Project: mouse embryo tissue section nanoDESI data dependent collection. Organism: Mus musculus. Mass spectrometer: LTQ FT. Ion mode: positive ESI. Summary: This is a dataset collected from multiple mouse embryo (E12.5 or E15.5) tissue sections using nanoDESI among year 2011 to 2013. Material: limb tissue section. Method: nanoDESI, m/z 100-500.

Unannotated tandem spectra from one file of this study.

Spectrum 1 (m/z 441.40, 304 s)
peak_mz | Relative intensity
---: | ---:
315.320 | 100

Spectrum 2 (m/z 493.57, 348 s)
peak_mz | Relative intensity
---: | ---:
243.226 | 11
381.279 | 100
469.365 | 65
474.669 | 28

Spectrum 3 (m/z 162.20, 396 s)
peak_mz | Relative intensity
---: | ---:
60.043 | 100
85.016 | 3
101.016 | 4
102.050 | 30
102.995 | 81

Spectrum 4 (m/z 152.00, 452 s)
peak_mz | Relative intensity
---: | ---:
76.106 | 30
83.006 | 11
108.182 | 3
121.131 | 100
134.187 | 20
135.196 | 14

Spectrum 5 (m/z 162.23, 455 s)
peak_mz | Relative intensity
---: | ---:
60.075 | 100
61.062 | 3
85.045 | 3
101.020 | 3
102.093 | 29
103.009 | 80

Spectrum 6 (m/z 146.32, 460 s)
peak_mz | Relative intensity
---: | ---:
60.075 | 6
72.059 | 42
75.052 | 22
87.002 | 4
112.056 | 5
129.082 | 100

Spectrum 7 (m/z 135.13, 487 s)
peak_mz | Relative intensity
---: | ---:
86.035 | 100
92.058 | 4
103.069 | 4
106.017 | 5
116.962 | 46
118.161 | 4
119.034 | 3

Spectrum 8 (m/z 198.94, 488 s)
peak_mz | Relative intensity
---: | ---:
81.001 | 45
83.031 | 29
112.927 | 16
123.162 | 2
124.102 | 3
125.146 | 5
127.077 | 10
138.031 | 10
138.968 | 100
140.150 | 31
151.981 | 3
153.109 | 4
153.981 | 8
155.158 | 6
166.139 | 4
167.133 | 9
180.139 | 8
181.036 | 26

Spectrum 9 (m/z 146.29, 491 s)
peak_mz | Relative intensity
---: | ---:
60.083 | 53
72.048 | 48
87.010 | 36
104.015 | 2
119.093 | 3
128.100 | 25
129.064 | 100

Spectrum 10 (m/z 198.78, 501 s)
peak_mz | Relative intensity
---: | ---:
80.999 | 29
83.005 | 15
112.875 | 27
122.058 | 6
123.086 | 3
124.138 | 4
138.053 | 28
138.979 | 100
140.033 | 37
152.054 | 6
153.153 | 9
154.090 | 12
155.128 | 14
166.151 | 7
167.049 | 4
180.122 | 14
181.025 | 52

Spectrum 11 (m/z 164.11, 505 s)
peak_mz | Relative intensity
---: | ---:
60.090 | 29
63.017 | 2
80.923 | 25
102.043 | 7
103.023 | 30
104.004 | 27
105.112 | 3
119.955 | 100
120.932 | 35
147.045 | 3

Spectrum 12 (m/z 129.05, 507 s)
peak_mz | Relative intensity
---: | ---:
69.021 | 6
83.101 | 17
86.109 | 15
87.060 | 7
96.092 | 4
98.049 | 2
110.005 | 55
111.123 | 29
112.142 | 100

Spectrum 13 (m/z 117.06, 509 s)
peak_mz | Relative intensity
---: | ---:
70.027 | 100
89.092 | 3
98.125 | 11
100.106 | 60

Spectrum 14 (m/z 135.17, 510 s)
peak_mz | Relative intensity
---: | ---:
63.013 | 6
86.053 | 100
92.120 | 3
102.120 | 61
116.140 | 28
117.031 | 35

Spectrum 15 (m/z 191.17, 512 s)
peak_mz | Relative intensity
---: | ---:
62.965 | 3
172.983 | 19
173.980 | 100
174.965 | 19

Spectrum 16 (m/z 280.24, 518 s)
peak_mz | Relative intensity
---: | ---:
104.047 | 93
129.106 | 4
162.115 | 5
205.137 | 14
206.113 | 2
221.001 | 100

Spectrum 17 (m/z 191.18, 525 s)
peak_mz | Relative intensity
---: | ---:
63.015 | 5
114.920 | 16
118.028 | 3
130.094 | 4
131.098 | 5
146.105 | 10
147.099 | 3
150.053 | 4
173.012 | 47
173.967 | 100
174.954 | 18

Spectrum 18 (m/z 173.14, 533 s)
peak_mz | Relative intensity
---: | ---:
108.056 | 20
109.081 | 3
112.047 | 18
112.856 | 80
127.095 | 3
130.019 | 9
144.052 | 2
151.977 | 5
153.970 | 100
155.031 | 48
156.148 | 9

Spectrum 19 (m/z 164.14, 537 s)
peak_mz | Relative intensity
---: | ---:
60.062 | 100
63.072 | 2
80.974 | 4
85.115 | 2
102.046 | 17
103.013 | 93
103.999 | 81
105.080 | 14
119.976 | 48
121.051 | 9

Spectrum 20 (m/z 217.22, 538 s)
peak_mz | Relative intensity
---: | ---:
96.967 | 27
98.878 | 79
100.991 | 5
129.172 | 14
135.035 | 28
139.124 | 5
141.144 | 25
142.171 | 45
146.186 | 4
156.096 | 11
157.048 | 20
158.164 | 10
159.187 | 4
172.170 | 9
173.048 | 3
180.955 | 52
185.178 | 5
198.143 | 100
199.120 | 70
200.234 | 28

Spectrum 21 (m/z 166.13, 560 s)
peak_mz | Relative intensity
---: | ---:
82.908 | 3
93.949 | 13
100.060 | 100
101.075 | 6
120.043 | 4
120.994 | 5
122.050 | 67
123.108 | 3
136.014 | 5
138.120 | 6

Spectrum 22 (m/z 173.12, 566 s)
peak_mz | Relative intensity
---: | ---:
108.146 | 7
112.043 | 17
112.846 | 82
141.014 | 3
153.927 | 100
155.023 | 40
156.117 | 4

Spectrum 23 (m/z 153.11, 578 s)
peak_mz | Relative intensity
---: | ---:
69.097 | 80
95.059 | 23
108.990 | 25
110.103 | 28
111.030 | 44
120.113 | 23
121.060 | 100
122.132 | 5
134.077 | 17
135.107 | 23
136.147 | 31

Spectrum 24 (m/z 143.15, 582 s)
peak_mz | Relative intensity
---: | ---:
70.055 | 7
82.954 | 64
84.120 | 3
96.035 | 15
97.982 | 17
111.084 | 4
123.994 | 55
124.932 | 100
126.122 | 5

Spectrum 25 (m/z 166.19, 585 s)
peak_mz | Relative intensity
---: | ---:
81.053 | 2
82.986 | 8
93.944 | 14
100.072 | 100
101.131 | 6
120.072 | 7
120.986 | 10
122.047 | 58
123.132 | 5
136.045 | 9
138.123 | 7
139.080 | 2

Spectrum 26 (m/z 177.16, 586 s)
peak_mz | Relative intensity
---: | ---:
63.033 | 28
81.050 | 4
98.968 | 4
116.948 | 30
118.043 | 51
131.148 | 2
132.004 | 78
133.022 | 11
133.952 | 39
135.135 | 3
145.138 | 3
158.068 | 22
159.064 | 47
159.921 | 100
160.913 | 70

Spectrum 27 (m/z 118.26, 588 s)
peak_mz | Relative intensity
---: | ---:
58.028 | 16
59.061 | 14
72.053 | 11
100.079 | 100

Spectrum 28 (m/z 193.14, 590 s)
peak_mz | Relative intensity
---: | ---:
62.976 | 2
134.030 | 3
134.964 | 22
173.989 | 100
174.940 | 25
175.987 | 2

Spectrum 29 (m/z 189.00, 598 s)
peak_mz | Relative intensity
---: | ---:
96.096 | 4
100.103 | 4
112.843 | 30
114.079 | 4
114.968 | 39
117.009 | 12
123.993 | 100
125.032 | 4
129.159 | 3
130.032 | 13
131.114 | 6
143.074 | 3
144.069 | 33
145.090 | 2
152.893 | 26
156.090 | 2
161.194 | 2
170.073 | 16
171.103 | 82
172.125 | 25

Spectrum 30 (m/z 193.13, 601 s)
peak_mz | Relative intensity
---: | ---:
63.043 | 2
134.003 | 3
134.993 | 24
173.930 | 100
174.937 | 27
176.024 | 2

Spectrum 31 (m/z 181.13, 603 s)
peak_mz | Relative intensity
---: | ---:
112.141 | 8
114.076 | 59
120.112 | 4
120.989 | 9
123.095 | 14
135.959 | 100
137.120 | 4
138.066 | 3
139.056 | 2
152.122 | 3
161.997 | 5
162.990 | 10

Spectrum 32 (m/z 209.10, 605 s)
peak_mz | Relative intensity
---: | ---:
70.085 | 4
81.043 | 2
96.867 | 38
111.125 | 5
120.043 | 7
121.052 | 2
125.142 | 3
137.162 | 20
138.142 | 3
139.085 | 21
146.101 | 5
147.945 | 5
148.990 | 9
149.934 | 37
150.950 | 100
152.174 | 3
163.154 | 5
166.114 | 3
177.025 | 23
189.944 | 97
191.056 | 100
192.042 | 14

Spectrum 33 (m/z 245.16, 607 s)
peak_mz | Relative intensity
---: | ---:
85.065 | 2
112.060 | 4
112.850 | 19
141.134 | 3
155.191 | 2
173.025 | 9
183.142 | 3
184.053 | 21
184.890 | 95
185.902 | 100
187.081 | 11
188.104 | 5
207.951 | 15
226.119 | 20
227.173 | 4

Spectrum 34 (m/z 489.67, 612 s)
peak_mz | Relative intensity
---: | ---:
298.038 | 4
316.145 | 4
329.743 | 4
356.014 | 4
370.967 | 4
371.992 | 5
373.015 | 9
374.085 | 4
387.273 | 3
402.955 | 4
429.136 | 18
430.250 | 9
431.310 | 21
432.520 | 4
445.421 | 10
452.915 | 5
455.338 | 7
457.440 | 4
461.096 | 6
469.510 | 100
470.439 | 24
471.386 | 8

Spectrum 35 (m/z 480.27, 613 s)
peak_mz | Relative intensity
---: | ---:
303.787 | 9
347.888 | 7
361.068 | 8
361.893 | 26
362.997 | 9
363.804 | 25
364.829 | 8
391.250 | 7
405.153 | 9
419.200 | 13
419.998 | 7
421.164 | 26
421.945 | 7
440.797 | 7
443.940 | 10
447.319 | 10
454.831 | 100
455.735 | 7
459.997 | 42
460.525 | 25
461.408 | 27
462.398 | 8

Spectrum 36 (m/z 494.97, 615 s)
peak_mz | Relative intensity
---: | ---:
361.828 | 19
375.712 | 19
377.290 | 6
377.869 | 28
378.881 | 11
381.216 | 17
407.359 | 7
419.889 | 14
421.129 | 8
434.220 | 9
435.109 | 24
435.928 | 13
437.057 | 14
459.169 | 7
460.714 | 6
462.542 | 5
469.533 | 100
474.788 | 78
475.363 | 20
476.083 | 15
477.326 | 11
478.966 | 21

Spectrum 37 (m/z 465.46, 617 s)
peak_mz | Relative intensity
---: | ---:
288.053 | 10
333.191 | 12
346.043 | 25
346.991 | 14
347.861 | 37
348.975 | 25
349.905 | 22
391.054 | 18
404.141 | 18
405.194 | 37
406.090 | 29
407.143 | 41
408.116 | 11
421.275 | 10
428.998 | 35
430.157 | 14
433.379 | 12
440.105 | 100
445.345 | 46
446.268 | 26
447.315 | 27
448.343 | 14

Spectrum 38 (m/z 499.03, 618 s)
peak_mz | Relative intensity
---: | ---:
363.911 | 18
365.896 | 36
379.978 | 37
380.928 | 23
381.815 | 52
383.048 | 29
424.013 | 28
425.116 | 35
438.039 | 36
439.090 | 43
440.060 | 31
441.221 | 44
455.332 | 20
460.841 | 48
461.836 | 33
462.923 | 66
467.361 | 18
475.146 | 21
479.199 | 100
480.007 | 71
481.430 | 24
483.274 | 63

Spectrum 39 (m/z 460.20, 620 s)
peak_mz | Relative intensity
---: | ---:
313.092 | 15
327.026 | 29
328.072 | 15
329.025 | 15
340.837 | 26
342.016 | 19
342.917 | 40
343.943 | 24
385.125 | 16
399.185 | 22
401.143 | 44
401.984 | 23
403.166 | 19
415.233 | 23
417.259 | 12
422.913 | 25
423.910 | 23
440.178 | 100
441.129 | 19
442.253 | 15
443.239 | 22
445.862 | 19

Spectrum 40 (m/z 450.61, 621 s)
peak_mz | Relative intensity
---: | ---:
280.072 | 58
331.897 | 16
333.100 | 34
334.003 | 20
335.059 | 26
337.175 | 71
338.224 | 19
376.995 | 74
389.095 | 27
390.073 | 19
391.174 | 100
392.147 | 26
393.063 | 57
413.035 | 16
414.079 | 47
415.067 | 24
417.322 | 15
419.371 | 23
425.454 | 35
431.080 | 49
432.359 | 19
433.281 | 32

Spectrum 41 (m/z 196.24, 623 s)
peak_mz | Relative intensity
---: | ---:
72.049 | 27
80.904 | 27
112.939 | 3
121.046 | 2
123.106 | 3
125.050 | 3
134.950 | 14
136.063 | 4
137.040 | 4
151.989 | 12
160.100 | 2
163.091 | 6
165.004 | 3
177.102 | 2
178.050 | 4
179.114 | 100

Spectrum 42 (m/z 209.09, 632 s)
peak_mz | Relative intensity
---: | ---:
81.025 | 2
96.890 | 9
146.080 | 4
147.972 | 4
148.922 | 11
149.984 | 30
150.919 | 22
163.048 | 5
165.021 | 4
165.903 | 3
177.019 | 36
189.927 | 100
190.986 | 27
191.974 | 5
192.962 | 2

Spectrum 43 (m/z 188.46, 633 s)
peak_mz | Relative intensity
---: | ---:
96.037 | 3
123.997 | 100
130.101 | 2
144.042 | 17
152.832 | 4
155.086 | 3
169.032 | 3
170.038 | 6
171.055 | 16
172.114 | 8

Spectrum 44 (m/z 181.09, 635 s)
peak_mz | Relative intensity
---: | ---:
68.992 | 5
100.996 | 4
102.040 | 4
112.992 | 2
114.155 | 4
120.065 | 5
121.041 | 4
122.988 | 100
134.998 | 4
135.903 | 49
137.020 | 6
149.145 | 5
151.111 | 3
162.119 | 4
162.964 | 24
164.060 | 2

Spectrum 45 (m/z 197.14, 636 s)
peak_mz | Relative intensity
---: | ---:
69.033 | 12
72.032 | 11
80.997 | 4
83.063 | 9
110.986 | 14
114.943 | 8
122.983 | 45
125.064 | 10
136.131 | 6
137.120 | 7
138.148 | 4
139.107 | 12
151.058 | 7
152.032 | 53
153.057 | 6
164.091 | 7
164.998 | 29
178.009 | 11
179.085 | 100
179.971 | 25
181.066 | 4
181.882 | 7

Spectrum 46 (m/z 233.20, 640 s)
peak_mz | Relative intensity
---: | ---:
82.961 | 8
85.020 | 20
96.879 | 20
114.889 | 13
120.000 | 7
136.029 | 8
150.061 | 26
151.002 | 47
164.090 | 11
164.974 | 40
172.056 | 7
173.020 | 62
174.096 | 9
175.031 | 13
188.147 | 8
189.095 | 9
196.832 | 100
200.060 | 17
201.050 | 12
214.054 | 21
214.946 | 56
216.174 | 10

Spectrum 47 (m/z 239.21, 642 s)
peak_mz | Relative intensity
---: | ---:
111.027 | 4
112.972 | 4
123.066 | 4
151.022 | 3
164.108 | 3
165.041 | 5
166.035 | 5
169.939 | 21
176.993 | 100
177.974 | 4
179.036 | 5
179.955 | 23
180.891 | 33
182.035 | 4
193.141 | 3
194.081 | 3
195.048 | 26
200.079 | 7
207.031 | 11
219.979 | 22
221.055 | 21
221.923 | 8

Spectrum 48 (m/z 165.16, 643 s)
peak_mz | Relative intensity
---: | ---:
82.925 | 13
103.978 | 2
104.944 | 3
119.966 | 100
120.944 | 98
146.099 | 4
147.054 | 5
152.961 | 18

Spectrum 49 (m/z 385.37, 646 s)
peak_mz | Relative intensity
---: | ---:
181.032 | 12
193.120 | 9
217.145 | 12
269.965 | 10
272.019 | 16
272.924 | 42
287.045 | 100
288.113 | 13
302.038 | 12
311.147 | 15
324.195 | 17
325.213 | 19
326.109 | 14
327.082 | 32
328.066 | 19
349.044 | 14
350.017 | 14
353.212 | 11
366.084 | 33
367.077 | 38
368.030 | 37
369.038 | 10

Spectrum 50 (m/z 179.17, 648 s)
peak_mz | Relative intensity
---: | ---:
62.952 | 30
100.914 | 27
118.039 | 3
119.023 | 2
119.987 | 21
121.048 | 5
133.059 | 19
134.095 | 5
134.916 | 5
135.994 | 15
146.998 | 11
159.985 | 7
160.902 | 100
161.956 | 7

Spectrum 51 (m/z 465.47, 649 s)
peak_mz | Relative intensity
---: | ---:
296.118 | 14
316.975 | 31
332.992 | 21
338.208 | 25
349.148 | 20
365.236 | 18
377.203 | 28
389.984 | 13
390.979 | 28
397.321 | 21
404.211 | 29
405.132 | 65
406.135 | 68
407.171 | 100
419.107 | 36
420.079 | 17
421.251 | 24
429.062 | 22
432.437 | 28
433.363 | 54
446.260 | 58
447.311 | 83

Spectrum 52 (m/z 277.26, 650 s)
peak_mz | Relative intensity
---: | ---:
112.894 | 6
135.956 | 6
150.097 | 17
163.950 | 18
165.014 | 24
181.041 | 10
191.036 | 6
201.886 | 9
203.054 | 38
208.086 | 10
214.868 | 100
216.071 | 14
217.108 | 8
218.104 | 10
219.063 | 38
221.142 | 7
232.082 | 18
233.167 | 14
235.195 | 7
245.110 | 55
258.035 | 29
259.160 | 29

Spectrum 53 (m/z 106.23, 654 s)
peak_mz | Relative intensity
---: | ---:
60.044 | 100
61.059 | 61
88.005 | 55
89.079 | 42

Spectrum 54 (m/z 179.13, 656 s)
peak_mz | Relative intensity
---: | ---:
62.943 | 37
100.020 | 4
100.971 | 20
118.035 | 3
120.026 | 14
121.014 | 3
133.073 | 16
134.100 | 2
135.021 | 2
135.924 | 9
147.052 | 9
160.036 | 8
160.946 | 100
161.998 | 5

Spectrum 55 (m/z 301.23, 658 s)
peak_mz | Relative intensity
---: | ---:
151.015 | 22
154.049 | 35
170.067 | 20
180.875 | 98
185.953 | 25
197.048 | 16
202.056 | 21
210.961 | 36
211.977 | 60
218.978 | 19
226.123 | 24
231.967 | 17
240.140 | 55
241.102 | 21
242.906 | 70
244.988 | 64
255.135 | 48
269.086 | 45
271.053 | 21
272.004 | 82
282.123 | 34
282.981 | 100

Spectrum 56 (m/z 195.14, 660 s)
peak_mz | Relative intensity
---: | ---:
69.085 | 7
79.044 | 11
83.108 | 3
113.029 | 5
121.049 | 9
123.061 | 15
134.071 | 6
135.052 | 8
135.913 | 15
137.075 | 17
149.029 | 9
150.114 | 4
151.070 | 7
152.025 | 20
163.009 | 64
165.050 | 7
167.113 | 4
174.071 | 4
175.985 | 43
176.959 | 100
178.018 | 18
178.924 | 5

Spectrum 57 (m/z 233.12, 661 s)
peak_mz | Relative intensity
---: | ---:
83.003 | 4
84.976 | 38
96.970 | 14
120.029 | 5
142.915 | 4
149.984 | 14
150.919 | 38
163.993 | 12
164.927 | 47
173.000 | 100
173.988 | 10
174.992 | 3
187.107 | 5
188.213 | 2
189.126 | 9
191.010 | 6
196.817 | 36
200.119 | 6
201.154 | 4
214.120 | 4
215.041 | 26
216.154 | 4

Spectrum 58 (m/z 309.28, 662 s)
peak_mz | Relative intensity
---: | ---:
162.177 | 13
165.921 | 10
166.966 | 12
170.057 | 13
176.072 | 14
177.109 | 13
191.014 | 12
192.062 | 24
193.049 | 18
196.936 | 13
221.181 | 57
237.028 | 12
240.974 | 17
245.942 | 31
249.067 | 21
250.125 | 13
251.031 | 55
262.877 | 25
272.903 | 19
277.100 | 100
290.065 | 15
291.078 | 32

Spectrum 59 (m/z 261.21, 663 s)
peak_mz | Relative intensity
---: | ---:
81.003 | 10
96.977 | 16
112.865 | 27
134.144 | 6
134.967 | 64
150.126 | 9
167.933 | 12
176.083 | 9
185.979 | 14
186.924 | 6
198.993 | 26
200.010 | 17
200.963 | 43
201.878 | 100
202.943 | 54
217.115 | 11
222.890 | 23
224.038 | 12
224.910 | 22
228.939 | 29
242.110 | 15
243.026 | 17

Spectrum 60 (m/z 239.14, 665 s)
peak_mz | Relative intensity
---: | ---:
96.868 | 18
98.879 | 19
111.027 | 8
112.846 | 61
119.947 | 13
123.900 | 12
164.061 | 10
166.029 | 6
170.007 | 12
176.971 | 84
178.060 | 9
178.999 | 7
179.969 | 100
180.887 | 83
192.010 | 5
193.086 | 13
194.979 | 23
199.937 | 18
207.192 | 16
220.013 | 20
221.049 | 21
221.904 | 11

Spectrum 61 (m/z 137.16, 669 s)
peak_mz | Relative intensity
---: | ---:
69.050 | 49
78.969 | 100
93.042 | 79
94.064 | 14
96.000 | 3
98.043 | 4
104.095 | 8
121.041 | 5

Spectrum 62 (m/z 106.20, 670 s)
peak_mz | Relative intensity
---: | ---:
60.059 | 65
61.060 | 100
62.027 | 3
88.058 | 13
89.089 | 10

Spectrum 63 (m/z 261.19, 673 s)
peak_mz | Relative intensity
---: | ---:
96.907 | 3
112.866 | 25
134.065 | 4
135.039 | 6
150.055 | 7
158.043 | 4
164.982 | 5
168.040 | 17
185.895 | 21
192.098 | 4
198.910 | 50
199.995 | 19
200.888 | 62
201.903 | 100
203.049 | 28
204.010 | 3
216.104 | 3
223.850 | 21
227.905 | 5
229.147 | 7
242.053 | 12
243.166 | 11
